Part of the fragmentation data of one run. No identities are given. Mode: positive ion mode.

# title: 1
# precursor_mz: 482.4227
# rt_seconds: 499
|m/z (Th)|rel. int.|
|:-:|:-:|
|89.064|13|
|120.084|9|
|133.046|9|
|133.090|100|
|134.096|9|
|136.080|12|
|167.005|8|
|169.036|9|
|173.139|10|
|177.116|24|
|179.127|9|
|195.130|37|
|203.044|8|
|221.139|9|
|239.155|23|
|240.148|8|
|279.064|10|
|281.113|10|
|283.184|55|
|302.105|8|
|311.250|9|
|312.039|9|
|323.227|16|
|323.906|8|
|327.958|9|
|335.088|10|
|337.187|10|
|337.216|15|
|346.249|10|
|353.229|8|
|356.220|8|
|361.221|10|
|395.209|10|
|451.144|9|
|465.927|9|
|479.340|13|
//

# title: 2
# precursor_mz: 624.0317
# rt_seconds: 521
|m/z (Th)|rel. int.|
|:-:|:-:|
|393.970|3|
|455.983|3|
|475.992|4|
|477.989|10|
|540.006|13|
|558.017|5|
|622.029|100|
|624.030|6|
//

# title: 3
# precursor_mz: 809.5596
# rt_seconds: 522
|m/z (Th)|rel. int.|
|:-:|:-:|
|123.053|9|
|129.104|10|
|145.097|10|
|184.074|30|
|184.100|10|
|211.140|10|
|226.086|11|
|267.267|11|
|273.184|9|
|300.155|9|
|307.278|10|
|325.765|9|
|364.275|10|
|368.254|10|
|389.113|11|
|420.882|12|
|422.343|11|
|427.116|9|
|438.200|12|
|450.055|9|
|455.253|13|
|459.044|12|
|485.115|10|
|511.111|12|
|519.100|9|
|523.280|10|
|552.521|14|
|563.130|12|
|604.193|9|
|605.944|11|
|649.875|11|
|653.147|10|
|675.329|9|
|782.801|9|
|789.779|12|
|809.557|100|
//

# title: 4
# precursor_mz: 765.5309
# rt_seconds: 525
|m/z (Th)|rel. int.|
|:-:|:-:|
|113.058|5|
|176.967|6|
|226.092|7|
|245.087|8|
|257.929|6|
|267.163|12|
|268.172|5|
|269.165|5|
|303.107|6|
|303.179|15|
|310.075|5|
|321.288|5|
|340.193|7|
|347.199|6|
|356.772|5|
|357.181|5|
|383.258|5|
|392.962|5|
|404.380|5|
|411.131|5|
|419.920|5|
|423.181|6|
|485.225|5|
|541.294|7|
|547.541|7|
|549.319|5|
|555.308|5|
|563.012|6|
|579.168|5|
|592.209|6|
|612.391|5|
|622.065|5|
|678.925|5|
|727.438|6|
|760.060|6|
|765.530|100|
//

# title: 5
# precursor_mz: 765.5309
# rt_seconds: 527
|m/z (Th)|rel. int.|
|:-:|:-:|
|133.087|7|
|162.081|6|
|163.113|5|
|199.177|5|
|230.042|6|
|267.182|7|
|271.980|5|
|285.175|9|
|303.183|5|
|321.203|5|
|322.198|5|
|322.240|6|
|335.214|6|
|341.176|5|
|357.207|5|
|389.192|5|
|402.858|5|
|408.010|6|
|424.716|6|
|428.156|5|
|437.198|6|
|449.242|6|
|459.896|5|
|465.198|5|
|498.126|8|
|503.272|6|
|525.105|6|
|543.191|5|
|543.771|6|
|548.206|6|
|565.080|6|
|578.259|5|
|581.092|6|
|627.665|7|
|712.271|5|
|765.532|100|
//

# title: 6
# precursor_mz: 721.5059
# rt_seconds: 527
|m/z (Th)|rel. int.|
|:-:|:-:|
|102.063|7|
|175.147|6|
|184.071|8|
|250.868|6|
|255.165|5|
|261.034|6|
|262.109|6|
|275.130|5|
|301.131|6|
|303.183|5|
|315.186|5|
|317.180|5|
|332.838|5|
|333.974|5|
|335.192|5|
|337.168|6|
|359.126|5|
|366.943|5|
|371.212|6|
|383.160|6|
|396.243|6|
|427.095|5|
|437.194|6|
|437.236|5|
|456.221|9|
|457.134|5|
|467.348|5|
|486.101|5|
|490.247|5|
|495.569|6|
|497.070|6|
|503.312|6|
|514.992|6|
|515.574|5|
|597.207|7|
|721.507|100|
//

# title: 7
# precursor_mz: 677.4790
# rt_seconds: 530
|m/z (Th)|rel. int.|
|:-:|:-:|
|101.063|4|
|162.927|5|
|177.112|5|
|200.023|4|
|211.045|4|
|212.987|5|
|224.055|3|
|242.056|3|
|242.211|4|
|267.137|3|
|299.973|3|
|305.267|4|
|308.153|3|
|319.200|4|
|331.216|4|
|331.245|3|
|337.202|5|
|339.191|4|
|339.218|3|
|343.166|4|
|353.131|4|
|355.196|5|
|363.300|4|
|394.042|3|
|403.202|4|
|407.319|4|
|409.086|3|
|411.160|3|
|432.692|3|
|447.251|3|
|451.820|3|
|481.292|3|
|519.662|4|
|543.196|4|
|633.325|4|
|677.479|100|
//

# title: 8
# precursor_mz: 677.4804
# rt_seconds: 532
|m/z (Th)|rel. int.|
|:-:|:-:|
|88.948|2|
|117.090|2|
|120.034|2|
|179.123|2|
|215.180|3|
|218.870|2|
|224.174|3|
|236.081|2|
|245.075|3|
|251.013|2|
|265.159|2|
|289.115|2|
|305.281|2|
|336.905|2|
|354.208|3|
|356.205|2|
|357.102|2|
|365.251|2|
|402.146|3|
|402.922|3|
|410.080|3|
|420.152|2|
|423.259|2|
|436.031|3|
|439.346|2|
|448.126|2|
|449.272|2|
|461.181|3|
|475.176|2|
|519.101|3|
|546.240|2|
|582.977|2|
|660.489|2|
|663.460|2|
|674.426|2|
|677.481|100|
//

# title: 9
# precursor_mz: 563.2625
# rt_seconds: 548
|m/z (Th)|rel. int.|
|:-:|:-:|
|158.969|4|
|171.000|4|
|183.045|5|
|226.110|4|
|227.139|4|
|271.125|4|
|275.014|5|
|278.032|4|
|288.156|4|
|295.193|4|
|301.069|4|
|302.170|5|
|308.265|5|
|321.219|4|
|326.260|4|
|327.212|4|
|331.210|4|
|339.221|4|
|357.170|4|
|371.416|5|
|373.238|4|
|377.265|4|
|402.312|4|
|442.916|4|
|445.215|4|
|451.837|4|
|472.230|4|
|488.919|4|
|489.143|4|
|490.231|7|
|503.241|4|
|504.249|19|
|513.770|4|
|545.236|6|
|548.254|5|
|563.266|100|
//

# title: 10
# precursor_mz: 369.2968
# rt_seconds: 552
|m/z (Th)|rel. int.|
|:-:|:-:|
|109.098|6|
|110.083|5|
|130.997|5|
|133.946|7|
|134.932|6|
|140.067|5|
|147.120|5|
|155.015|5|
|158.996|6|
|161.090|5|
|195.111|5|
|212.998|5|
|219.049|5|
|221.154|5|
|229.145|6|
|232.149|6|
|235.071|5|
|241.111|10|
|253.970|5|
|271.207|5|
|295.036|5|
|305.236|5|
|311.195|7|
|321.211|5|
|325.184|5|
|325.209|7|
|326.210|5|
|327.230|7|
|330.250|5|
|331.219|5|
|331.255|5|
|339.224|6|
|345.168|6|
|347.213|6|
|367.221|6|
|369.295|100|
//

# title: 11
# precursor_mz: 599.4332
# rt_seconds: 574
|m/z (Th)|rel. int.|
|:-:|:-:|
|147.062|10|
|149.012|11|
|149.099|9|
|164.005|10|
|172.064|15|
|196.923|11|
|199.071|10|
|205.064|9|
|217.053|10|
|245.028|9|
|254.141|9|
|273.161|9|
|300.879|13|
|301.145|14|
|302.146|17|
|316.967|11|
|317.052|9|
|319.194|85|
|319.268|13|
|320.197|26|
|321.243|18|
|323.184|10|
|327.234|9|
|327.874|10|
|332.168|9|
|336.777|10|
|336.993|9|
|337.106|9|
|337.205|100|
|338.204|18|
|355.212|16|
|373.226|10|
|379.158|12|
|379.283|11|
|447.424|9|
|597.552|12|
//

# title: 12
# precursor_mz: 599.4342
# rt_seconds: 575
|m/z (Th)|rel. int.|
|:-:|:-:|
|54.963|7|
|67.968|8|
|72.072|8|
|113.011|11|
|158.958|8|
|205.106|10|
|245.071|8|
|245.109|9|
|253.982|9|
|255.054|8|
|256.087|8|
|271.076|8|
|277.058|10|
|291.068|8|
|302.219|8|
|303.055|9|
|304.250|10|
|319.193|81|
|320.195|24|
|321.231|17|
|325.205|8|
|325.229|8|
|327.230|12|
|328.231|8|
|332.914|8|
|333.136|9|
|333.237|9|
|337.033|8|
|337.204|100|
|338.206|39|
|339.212|17|
|343.206|8|
|356.216|9|
|378.142|8|
|386.170|9|
|412.119|8|
//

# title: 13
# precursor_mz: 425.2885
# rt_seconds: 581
|m/z (Th)|rel. int.|
|:-:|:-:|
|128.112|8|
|154.981|8|
|163.151|14|
|170.213|8|
|171.004|15|
|177.120|7|
|186.981|9|
|189.009|8|
|196.867|8|
|199.978|10|
|201.002|8|
|216.143|8|
|226.140|8|
|227.043|8|
|229.066|8|
|233.899|8|
|248.011|8|
|249.177|8|
|255.099|8|
|279.107|8|
|289.192|11|
|295.094|8|
|319.193|7|
|322.147|9|
|331.197|8|
|331.226|8|
|333.181|8|
|337.203|14|
|339.218|8|
|340.215|9|
|343.191|9|
|377.821|9|
|381.147|8|
|392.233|9|
|405.160|10|
|425.287|100|
//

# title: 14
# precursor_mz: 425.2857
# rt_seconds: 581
|m/z (Th)|rel. int.|
|:-:|:-:|
|98.984|9|
|114.087|9|
|124.939|8|
|125.095|9|
|142.978|10|
|158.998|11|
|162.045|8|
|173.085|9|
|179.091|9|
|184.983|10|
|185.048|10|
|190.098|8|
|197.014|10|
|212.030|10|
|212.975|9|
|213.916|7|
|224.070|8|
|229.967|9|
|245.068|9|
|285.167|9|
|305.097|9|
|309.110|8|
|321.131|8|
|328.792|10|
|337.185|10|
|340.846|10|
|354.178|9|
|355.185|9|
|355.275|8|
|378.235|9|
|381.912|9|
|400.297|8|
|408.829|10|
|423.218|8|
|423.275|8|
|425.287|100|
//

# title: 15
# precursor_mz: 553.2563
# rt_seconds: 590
|m/z (Th)|rel. int.|
|:-:|:-:|
|133.085|4|
|148.074|4|
|163.072|4|
|164.918|5|
|195.945|4|
|204.890|4|
|208.015|4|
|211.137|5|
|212.036|5|
|237.164|4|
|245.078|5|
|293.982|5|
|301.153|5|
|304.969|6|
|310.159|7|
|313.206|6|
|316.026|4|
|320.811|4|
|321.891|5|
|335.149|5|
|336.365|5|
|339.216|5|
|341.232|7|
|343.155|5|
|346.162|4|
|351.244|5|
|362.241|4|
|365.118|5|
|367.248|4|
|387.284|4|
|414.783|4|
|419.179|7|
|447.117|4|
|534.448|4|
|544.944|4|
|553.257|100|
//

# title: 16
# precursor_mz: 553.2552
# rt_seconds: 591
|m/z (Th)|rel. int.|
|:-:|:-:|
|97.874|2|
|112.999|2|
|120.083|2|
|132.991|2|
|133.992|2|
|155.092|2|
|208.118|2|
|231.057|2|
|238.943|2|
|243.112|2|
|249.065|2|
|259.091|2|
|277.171|2|
|283.220|2|
|285.117|2|
|298.890|2|
|301.139|2|
|313.966|2|
|318.945|2|
|340.241|2|
|363.111|2|
|369.247|2|
|372.163|2|
|379.152|2|
|392.288|2|
|395.085|2|
|395.306|2|
|405.156|3|
|412.152|2|
|419.181|11|
|420.183|3|
|421.194|2|
|425.011|2|
|470.141|2|
|521.259|2|
|553.256|100|
//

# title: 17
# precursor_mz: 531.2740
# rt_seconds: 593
|m/z (Th)|rel. int.|
|:-:|:-:|
|93.069|4|
|94.011|4|
|99.043|3|
|103.053|4|
|104.057|3|
|111.041|6|
|113.096|4|
|119.019|3|
|119.085|100|
|120.090|6|
|129.055|4|
|133.065|23|
|135.080|10|
|136.080|4|
|158.105|6|
|162.096|3|
|169.100|7|
|171.111|6|
|181.100|4|
|205.016|4|
|207.104|4|
|229.088|3|
|255.223|3|
|257.996|4|
|263.129|11|
|264.131|6|
|275.123|4|
|287.225|3|
|301.142|3|
|321.025|4|
|330.124|4|
|343.229|5|
|393.277|4|
|411.182|4|
|432.692|3|
|490.287|3|
//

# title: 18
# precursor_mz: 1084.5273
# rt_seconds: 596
|m/z (Th)|rel. int.|
|:-:|:-:|
|481.218|3|
|532.276|4|
|533.280|4|
|553.256|100|
|553.340|5|
|554.260|38|
|555.258|16|
|556.262|3|
//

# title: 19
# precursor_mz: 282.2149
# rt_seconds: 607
|m/z (Th)|rel. int.|
|:-:|:-:|
|93.068|8|
|106.063|31|
|107.050|8|
|107.083|13|
|116.020|9|
|116.108|8|
|121.109|10|
|134.093|72|
|135.026|9|
|135.096|9|
|137.127|8|
|145.066|10|
|149.022|25|
|150.022|12|
|151.018|11|
|153.900|9|
|156.886|9|
|163.141|12|
|169.028|8|
|173.088|9|
|176.975|9|
|178.072|8|
|181.068|9|
|186.094|9|
|190.864|8|
|200.850|12|
|207.100|12|
|210.124|16|
|211.127|36|
|216.014|10|
|220.868|9|
|239.886|11|
|239.914|10|
|251.906|10|
|260.819|8|
|282.213|100|
//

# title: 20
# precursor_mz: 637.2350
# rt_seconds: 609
|m/z (Th)|rel. int.|
|:-:|:-:|
|48.016|3|
|130.063|3|
|141.056|3|
|147.103|7|
|147.128|3|
|161.112|7|
|189.145|3|
|239.022|5|
|260.961|4|
|283.286|4|
|316.059|4|
|327.194|5|
|330.109|4|
|336.988|34|
|337.035|4|
|337.988|9|
|338.179|4|
|351.133|7|
|385.137|3|
|388.068|3|
|393.044|38|
|394.041|8|
|395.290|4|
|428.882|3|
|449.108|3|
|469.062|15|
|525.120|38|
|526.131|11|
|527.126|5|
|581.034|3|
|581.178|100|
|582.183|33|
|582.264|3|
|583.187|5|
|585.344|3|
|637.237|51|
//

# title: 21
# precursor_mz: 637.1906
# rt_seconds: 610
|m/z (Th)|rel. int.|
|:-:|:-:|
|147.089|11|
|239.003|8|
|295.057|3|
|336.963|36|
|337.967|3|
|393.015|38|
|394.018|8|
|469.033|10|
|525.085|35|
|526.089|10|
|581.138|100|
|582.141|39|
|583.144|7|
|637.190|29|
//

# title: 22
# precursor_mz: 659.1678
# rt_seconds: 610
|m/z (Th)|rel. int.|
|:-:|:-:|
|124.059|2|
|177.059|1|
|269.032|1|
|292.116|1|
|301.088|1|
|327.171|1|
|329.188|1|
|332.025|1|
|332.191|2|
|337.976|1|
|356.073|1|
|365.166|1|
|385.859|1|
|391.093|3|
|392.105|2|
|393.100|1|
|394.686|1|
|395.008|1|
|422.901|1|
|443.095|1|
|471.035|1|
|485.930|2|
|511.378|1|
|526.136|1|
|527.095|1|
|565.844|1|
|581.165|2|
|582.135|1|
|583.143|4|
|597.984|1|
|599.599|1|
|637.191|1|
|638.183|1|
|640.198|1|
|657.000|1|
|659.168|100|
//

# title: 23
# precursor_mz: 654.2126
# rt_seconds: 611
|m/z (Th)|rel. int.|
|:-:|:-:|
|172.984|5|
|239.005|4|
|327.171|5|
|329.354|3|
|336.963|21|
|337.963|5|
|393.016|29|
|394.017|7|
|395.041|3|
|469.029|15|
|525.085|27|
|526.089|13|
|527.089|4|
|581.137|100|
|581.210|7|
|582.142|50|
|582.199|4|
|582.278|3|
|583.148|12|
|637.192|63|
|637.314|6|
|638.192|32|
|639.198|11|
//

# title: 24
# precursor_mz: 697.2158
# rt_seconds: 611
|m/z (Th)|rel. int.|
|:-:|:-:|
|393.018|4|
|525.083|4|
|581.136|25|
|582.137|7|
|637.190|13|
|638.191|6|
|659.169|100|
|660.170|22|
|677.174|4|
//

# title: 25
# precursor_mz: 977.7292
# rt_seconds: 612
|m/z (Th)|rel. int.|
|:-:|:-:|
|343.147|4|
|581.122|6|
|637.172|7|
|638.175|6|
|659.148|100|
|660.149|57|
|661.149|13|
|931.304|3|
//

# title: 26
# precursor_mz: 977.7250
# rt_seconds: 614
|m/z (Th)|rel. int.|
|:-:|:-:|
|343.147|6|
|581.117|4|
|637.166|10|
|659.143|100|
|660.146|48|
|661.150|11|
|678.153|3|
//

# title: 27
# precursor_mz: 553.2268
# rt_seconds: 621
|m/z (Th)|rel. int.|
|:-:|:-:|
|127.966|8|
|133.059|10|
|161.122|8|
|162.901|8|
|163.904|8|
|187.162|10|
|189.111|8|
|199.158|9|
|213.084|11|
|251.122|8|
|251.154|9|
|257.230|11|
|258.237|8|
|275.253|9|
|276.016|8|
|280.119|8|
|287.159|8|
|294.218|9|
|295.181|12|
|296.171|7|
|301.198|14|
|303.714|8|
|304.081|9|
|307.258|8|
|313.190|32|
|321.225|8|
|331.203|31|
|339.167|7|
|359.238|8|
|419.164|18|
|420.165|10|
|427.208|9|
|437.083|11|
|507.096|8|
|508.323|8|
|553.229|100|
//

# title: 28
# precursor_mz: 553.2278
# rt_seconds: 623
|m/z (Th)|rel. int.|
|:-:|:-:|
|106.118|7|
|140.067|8|
|184.881|7|
|191.003|10|
|197.111|8|
|223.051|9|
|244.074|8|
|257.235|10|
|266.984|7|
|281.037|11|
|282.053|8|
|283.009|7|
|284.997|8|
|295.174|9|
|299.046|11|
|301.193|21|
|314.197|11|
|329.223|8|
|331.196|17|
|334.976|8|
|343.005|10|
|346.911|8|
|354.052|8|
|355.046|23|
|357.044|7|
|358.058|11|
|373.073|11|
|419.163|17|
|430.231|8|
|446.801|7|
|535.111|8|
|536.993|9|
|550.355|7|
|551.334|9|
|551.352|11|
|553.228|100|
//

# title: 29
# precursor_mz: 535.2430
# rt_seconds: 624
|m/z (Th)|rel. int.|
|:-:|:-:|
|64.068|5|
|120.082|6|
|191.011|6|
|225.029|6|
|227.026|6|
|266.984|6|
|269.109|6|
|274.935|9|
|277.124|5|
|281.041|9|
|282.945|5|
|284.997|6|
|285.996|9|
|298.974|6|
|300.120|5|
|302.969|6|
|311.953|5|
|312.143|9|
|312.963|5|
|325.229|6|
|331.193|5|
|349.219|6|
|355.047|7|
|371.022|5|
|413.096|5|
|435.236|6|
|439.124|5|
|447.199|7|
|448.197|6|
|455.184|8|
|492.280|6|
|506.197|10|
|507.247|10|
|508.254|5|
|533.235|5|
|535.241|100|
//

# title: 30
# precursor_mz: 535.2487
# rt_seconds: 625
|m/z (Th)|rel. int.|
|:-:|:-:|
|107.083|6|
|119.082|5|
|120.088|5|
|133.097|6|
|134.058|6|
|149.034|5|
|157.948|6|
|179.175|5|
|191.095|5|
|207.027|5|
|223.054|10|
|225.038|9|
|256.919|5|
|262.929|7|
|266.990|8|
|277.197|5|
|294.954|5|
|299.047|7|
|310.133|6|
|323.128|5|
|327.985|5|
|355.058|9|
|357.058|10|
|397.058|6|
|433.188|6|
|433.235|7|
|434.238|7|
|447.198|7|
|447.255|5|
|470.058|5|
|479.097|6|
|506.212|6|
|507.257|15|
|508.251|10|
|531.004|5|
|535.247|100|
//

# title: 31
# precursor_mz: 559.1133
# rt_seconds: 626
|m/z (Th)|rel. int.|
|:-:|:-:|
|140.058|11|
|159.001|11|
|167.046|13|
|184.886|9|
|209.031|12|
|225.029|15|
|225.058|17|
|226.040|9|
|277.206|9|
|280.842|11|
|282.928|10|
|283.148|9|
|284.999|15|
|285.997|9|
|286.247|10|
|288.001|9|
|289.076|12|
|299.050|11|
|301.052|18|
|301.198|20|
|302.048|12|
|302.203|12|
|303.907|11|
|305.912|14|
|356.068|16|
|357.054|29|
|358.061|12|
|361.054|12|
|365.821|10|
|375.153|10|
|395.140|11|
|471.400|9|
|483.295|14|
|549.280|10|
|557.421|10|
|559.114|100|
//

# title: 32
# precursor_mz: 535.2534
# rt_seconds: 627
|m/z (Th)|rel. int.|
|:-:|:-:|
|108.923|10|
|109.093|9|
|119.077|19|
|210.937|9|
|215.007|9|
|223.055|20|
|225.042|9|
|254.918|9|
|266.155|11|
|266.991|10|
|267.152|9|
|268.945|10|
|272.930|9|
|278.886|9|
|280.855|10|
|281.042|9|
|285.001|19|
|285.031|14|
|299.050|14|
|303.036|10|
|311.210|10|
|314.972|9|
|322.984|9|
|341.001|9|
|353.017|10|
|355.058|11|
|377.073|9|
|395.077|12|
|433.184|12|
|448.201|13|
|461.224|17|
|469.059|9|
|507.259|16|
|520.223|9|
|532.651|9|
|535.253|100|
//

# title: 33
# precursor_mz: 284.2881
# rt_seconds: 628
|m/z (Th)|rel. int.|
|:-:|:-:|
|53.938|14|
|93.068|16|
|97.098|12|
|109.101|11|
|119.084|14|
|121.066|14|
|121.094|14|
|123.075|14|
|133.098|17|
|135.024|11|
|135.045|18|
|135.090|11|
|135.114|19|
|135.880|13|
|142.149|11|
|149.126|19|
|149.981|12|
|150.973|12|
|161.128|11|
|171.114|21|
|180.861|11|
|181.048|13|
|181.913|11|
|189.167|16|
|192.865|14|
|193.868|11|
|198.963|13|
|200.908|11|
|201.165|12|
|207.873|12|
|209.129|12|
|210.882|11|
|213.130|12|
|215.097|12|
|216.145|13|
|284.287|100|
//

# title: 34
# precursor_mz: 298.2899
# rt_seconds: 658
|m/z (Th)|rel. int.|
|:-:|:-:|
|88.090|7|
|97.932|7|
|102.081|6|
|109.091|14|
|115.046|6|
|116.095|11|
|119.078|6|
|125.094|6|
|133.085|7|
|135.104|6|
|136.115|9|
|137.125|6|
|145.006|6|
|151.096|6|
|152.988|7|
|161.120|9|
|179.980|6|
|184.083|6|
|187.170|7|
|198.022|8|
|213.101|6|
|215.872|10|
|216.185|6|
|225.862|7|
|227.002|6|
|229.175|6|
|231.884|6|
|242.235|9|
|244.160|7|
|255.111|7|
|256.242|7|
|257.230|6|
|270.944|7|
|280.279|6|
|296.281|6|
|298.291|100|
//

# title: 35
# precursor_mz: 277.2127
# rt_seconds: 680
|m/z (Th)|rel. int.|
|:-:|:-:|
|93.030|11|
|106.069|9|
|110.977|7|
|120.079|10|
|121.024|10|
|121.044|11|
|133.916|9|
|133.975|7|
|135.929|10|
|139.109|7|
|143.975|9|
|145.091|8|
|149.022|100|
|151.024|9|
|155.087|9|
|157.089|7|
|161.108|8|
|164.122|10|
|165.070|11|
|173.137|9|
|173.978|10|
|188.072|9|
|189.009|12|
|191.085|16|
|191.146|12|
|196.106|10|
|201.154|8|
|203.092|9|
|210.877|8|
|219.098|9|
|224.019|7|
|236.154|9|
|248.142|7|
|249.152|7|
|269.823|7|
|275.231|8|
//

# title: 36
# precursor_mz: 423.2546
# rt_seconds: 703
|m/z (Th)|rel. int.|
|:-:|:-:|
|116.971|35|
|130.999|48|
|140.003|27|
|141.998|31|
|145.018|21|
|153.022|27|
|157.015|21|
|158.996|100|
|160.993|42|
|167.013|24|
|167.039|48|
|169.025|21|
|170.998|62|
|173.010|59|
|174.991|48|
|181.054|29|
|183.046|26|
|184.983|35|
|185.011|60|
|186.981|36|
|187.005|24|
|189.009|53|
|195.071|21|
|199.003|32|
|199.026|42|
|200.999|31|
|203.024|22|
|209.086|26|
|213.044|21|
|227.063|24|
|273.099|21|
|341.200|39|
|342.207|24|
|343.198|22|
|359.212|40|
|361.206|21|
//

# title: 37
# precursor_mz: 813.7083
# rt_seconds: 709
|m/z (Th)|rel. int.|
|:-:|:-:|
|113.069|7|
|125.003|7|
|184.077|100|
|185.078|8|
|188.105|8|
|190.949|8|
|225.169|8|
|226.912|7|
|251.975|9|
|284.823|7|
|285.826|7|
|297.175|7|
|302.216|10|
|339.301|8|
|341.190|9|
|389.085|8|
|391.280|11|
|402.152|11|
|406.340|8|
|429.155|9|
|436.388|8|
|437.231|9|
|446.176|10|
|490.327|7|
|491.674|8|
|494.327|8|
|503.290|8|
|522.190|7|
|552.548|18|
|554.900|10|
|604.596|9|
|612.289|7|
|703.780|8|
|757.377|7|
|774.043|7|
|777.476|10|
//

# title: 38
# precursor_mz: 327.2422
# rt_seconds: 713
|m/z (Th)|rel. int.|
|:-:|:-:|
|95.091|8|
|97.071|9|
|109.109|9|
|124.092|9|
|131.109|9|
|133.104|9|
|133.122|10|
|142.998|10|
|143.091|10|
|145.131|8|
|149.085|9|
|150.153|8|
|153.078|9|
|159.145|9|
|177.173|10|
|195.127|12|
|207.131|15|
|209.028|10|
|210.895|11|
|217.892|12|
|219.889|8|
|225.892|10|
|230.881|9|
|231.190|11|
|231.886|9|
|232.868|8|
|235.957|11|
|238.882|8|
|243.252|12|
|256.279|9|
|261.901|8|
|279.910|9|
|286.295|8|
|303.272|11|
|325.234|9|
|327.243|100|
//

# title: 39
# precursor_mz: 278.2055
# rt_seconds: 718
|m/z (Th)|rel. int.|
|:-:|:-:|
|98.965|8|
|105.075|11|
|109.104|8|
|113.949|9|
|121.036|22|
|124.851|9|
|128.971|9|
|133.106|10|
|135.988|10|
|137.105|9|
|146.074|10|
|146.112|8|
|149.030|100|
|150.013|11|
|150.033|11|
|153.949|9|
|167.096|8|
|173.142|7|
|176.995|7|
|192.093|10|
|194.905|9|
|197.092|9|
|200.160|7|
|201.054|10|
|203.887|7|
|204.117|9|
|226.888|8|
|232.883|7|
|234.144|8|
|237.878|7|
|239.038|8|
|250.166|8|
|259.228|9|
|261.907|9|
|263.176|15|
|278.207|14|
//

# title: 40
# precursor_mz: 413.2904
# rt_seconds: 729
|m/z (Th)|rel. int.|
|:-:|:-:|
|132.992|9|
|134.069|12|
|140.961|12|
|146.984|8|
|161.001|9|
|162.917|8|
|173.023|13|
|174.065|9|
|183.007|10|
|184.921|12|
|189.027|67|
|190.025|11|
|191.010|9|
|205.107|9|
|207.048|9|
|229.977|8|
|235.055|11|
|236.150|9|
|237.098|11|
|257.105|10|
|287.825|10|
|292.155|10|
|299.175|9|
|301.157|60|
|301.207|10|
|302.162|22|
|303.163|9|
|308.667|9|
|320.994|10|
|327.167|8|
|349.159|12|
|351.246|9|
|353.216|10|
|371.150|10|
|411.500|11|
|413.289|100|
//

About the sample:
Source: Homo sapiens
MS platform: maXis
Preparation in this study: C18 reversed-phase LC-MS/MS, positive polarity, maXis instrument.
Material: stool
Clinical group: inflammatory bowel disease
Method: C18 LC-MS/MS, positive mode, maXis
Study: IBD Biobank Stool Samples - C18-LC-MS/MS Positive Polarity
